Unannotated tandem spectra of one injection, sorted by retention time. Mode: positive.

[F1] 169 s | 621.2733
215.9938 | 6
219.0216 | 5
243.9309 | 4
277.9771 | 5
285.9452 | 5
312.0149 | 4
341.1094 | 4
341.2304 | 4
346.9614 | 4
364.8659 | 4
396.9666 | 4
417.1644 | 7
423.0995 | 3
440.9774 | 4
480.5022 | 6
486.2001 | 6
495.1183 | 4
504.0248 | 4
532.1027 | 3
541.6429 | 6
598.3195 | 4
621.2748 | 100

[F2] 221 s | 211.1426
86.0948 | 36
88.9465 | 8
127.0865 | 8
131.9301 | 5
139.1250 | 4
150.0545 | 7
154.0653 | 6
168.1339 | 8
172.9744 | 7
176.9832 | 7
180.9531 | 9
183.1483 | 6
186.9189 | 6
211.1406 | 100

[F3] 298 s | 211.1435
84.0776 | 7
84.9500 | 4
84.9605 | 5
86.0955 | 23
99.9884 | 6
114.0624 | 7
126.0913 | 8
137.1310 | 8
138.0930 | 10
171.0316 | 4
183.1396 | 7
185.0179 | 7
195.1129 | 8
195.1835 | 3
211.1415 | 100

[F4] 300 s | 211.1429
75.0533 | 8
86.0971 | 9
97.0959 | 4
98.0648 | 7
134.9721 | 4
137.0604 | 7
154.0730 | 4
155.0765 | 6
158.9688 | 6
168.9573 | 5
172.9506 | 6
182.0158 | 5
198.0695 | 7
211.1414 | 100

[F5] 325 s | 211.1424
98.0598 | 18
145.0731 | 7
150.0292 | 9
153.0618 | 5
167.1459 | 4
169.9858 | 7
170.0886 | 11
183.1499 | 8
211.1461 | 100

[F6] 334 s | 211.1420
85.1028 | 4
86.0971 | 21
98.0586 | 11
114.0913 | 17
138.1245 | 5
139.1353 | 9
143.0718 | 7
148.1144 | 7
181.1261 | 8
211.1434 | 100

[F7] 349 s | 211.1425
86.0940 | 11
98.0604 | 8
168.1249 | 13
170.9956 | 8
178.1187 | 10
183.1485 | 11
185.1642 | 9
186.9994 | 17
211.1403 | 100

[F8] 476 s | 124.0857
83.0620 | 7
96.0540 | 5
96.0802 | 4
106.0678 | 4
107.0607 | 7
124.0862 | 100

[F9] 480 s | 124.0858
81.0447 | 2
83.0596 | 11
84.0470 | 4
112.9523 | 4
124.0843 | 100

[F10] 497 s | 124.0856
80.0486 | 2
83.0605 | 3
83.8824 | 2
107.0648 | 3
107.0867 | 1
108.0620 | 2
124.0859 | 100

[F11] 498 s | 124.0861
83.0607 | 4
124.0859 | 100

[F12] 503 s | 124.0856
83.0581 | 5
84.0419 | 1
124.0856 | 100

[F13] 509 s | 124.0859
107.0574 | 2
124.0853 | 100

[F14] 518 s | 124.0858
83.0601 | 3
84.0580 | 1
124.0857 | 100

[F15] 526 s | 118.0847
117.9567 | 45
118.0870 | 100

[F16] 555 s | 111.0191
78.9972 | 22
83.9983 | 11
88.0036 | 100
89.0047 | 12
92.9475 | 7
97.0077 | 23

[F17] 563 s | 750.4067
147.1166 | 3
175.1143 | 4
219.0898 | 8
299.0211 | 4
317.0402 | 4
331.1429 | 9
333.0670 | 5
471.1461 | 4
473.1489 | 4
487.1748 | 4
505.1939 | 3
653.3149 | 5
654.3248 | 4
693.3417 | 13
694.3569 | 8
695.3387 | 7
709.3782 | 100
709.4617 | 4
710.3799 | 46
711.3793 | 54
712.3790 | 13
713.3846 | 4

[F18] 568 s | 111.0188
78.9994 | 89
83.9939 | 38
84.1014 | 16
87.0041 | 26
88.0031 | 96
89.0012 | 23
97.0081 | 100
98.0044 | 87
99.1382 | 12
100.0117 | 23
109.0175 | 29

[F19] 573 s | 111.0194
78.9954 | 29
79.9965 | 12
83.9970 | 9
85.0400 | 8
88.0033 | 100
93.0013 | 6
94.0221 | 6
97.0106 | 47
98.0068 | 18
100.0166 | 7
101.0093 | 7
106.0138 | 14

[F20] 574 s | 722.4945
251.0454 | 9
327.0773 | 16
328.0815 | 3
383.1368 | 9
439.2009 | 24
440.2049 | 7
495.2645 | 40
496.2672 | 15
497.2729 | 3
551.3264 | 9
552.3379 | 3
587.5515 | 2
607.3906 | 13
608.3997 | 4
663.4537 | 36
664.4545 | 16
665.4630 | 3
685.4354 | 100
686.4374 | 34
687.4489 | 3

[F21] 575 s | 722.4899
251.0480 | 6
327.0784 | 18
328.0807 | 3
383.1401 | 5
439.1979 | 22
440.2048 | 6
495.2666 | 35
496.2707 | 7
497.2734 | 2
551.3349 | 8
552.3371 | 3
607.3886 | 15
608.3829 | 3
663.4555 | 46
664.4572 | 22
665.4580 | 4
685.4348 | 100
686.4412 | 35
687.4435 | 4

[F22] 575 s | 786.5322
105.0664 | 3
121.0724 | 3
122.0758 | 3
122.0957 | 8
123.0895 | 16
124.0858 | 100
125.0806 | 24
147.1153 | 3
161.0203 | 3
327.0743 | 5
383.1360 | 4
439.2058 | 9
495.2678 | 14
496.2628 | 6
497.2713 | 3
552.3507 | 3
607.3988 | 6
608.4221 | 3
663.4537 | 11
664.4533 | 10
665.4637 | 3
783.5215 | 3

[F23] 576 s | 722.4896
163.0824 | 3
236.0889 | 3
295.1587 | 3
327.0650 | 9
327.1046 | 4
383.1454 | 5
439.2021 | 17
440.2028 | 6
495.2652 | 28
496.2682 | 13
498.2819 | 3
551.3193 | 4
552.3225 | 3
587.2795 | 3
607.3880 | 10
663.4524 | 40
664.4459 | 10
665.4656 | 3
685.4344 | 100
686.4401 | 23
687.4390 | 3
719.4382 | 3

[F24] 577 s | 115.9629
92.9474 | 100

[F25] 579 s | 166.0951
80.9486 | 10
83.0576 | 18
120.0763 | 22
123.0927 | 21
124.0856 | 57
125.0778 | 27
138.1020 | 11
151.0525 | 12
164.1164 | 11
166.0962 | 100

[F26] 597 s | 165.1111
80.9456 | 10
83.0603 | 28
95.0591 | 5
106.0622 | 5
106.9032 | 4
107.9665 | 4
120.0818 | 8
121.0628 | 7
123.0935 | 7
124.0852 | 57
125.0893 | 3
133.0916 | 6
137.0996 | 3
147.0862 | 9
148.0873 | 7
149.0924 | 14
165.1128 | 100

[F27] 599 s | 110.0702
88.0068 | 6
93.0298 | 4
110.0711 | 100

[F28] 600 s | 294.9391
83.0837 | 10
86.1026 | 7
90.9756 | 100
97.0997 | 10
111.1145 | 22
125.1307 | 9
149.0262 | 8
158.9633 | 61
159.9524 | 10
212.0856 | 9
226.9459 | 25
227.9556 | 7
237.2583 | 16
248.1904 | 6
249.1241 | 11
250.1454 | 8
252.2666 | 10
252.9550 | 6
254.2263 | 8
254.2856 | 14
293.1686 | 7

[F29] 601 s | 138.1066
82.0674 | 11
97.0785 | 18
118.0685 | 9
122.0886 | 8
123.0815 | 12
138.1071 | 100

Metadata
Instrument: maXis
This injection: method: C18 reverse phase, positive ESI, maXis Impact HD; run type: blank
Title: HMP cultures full set
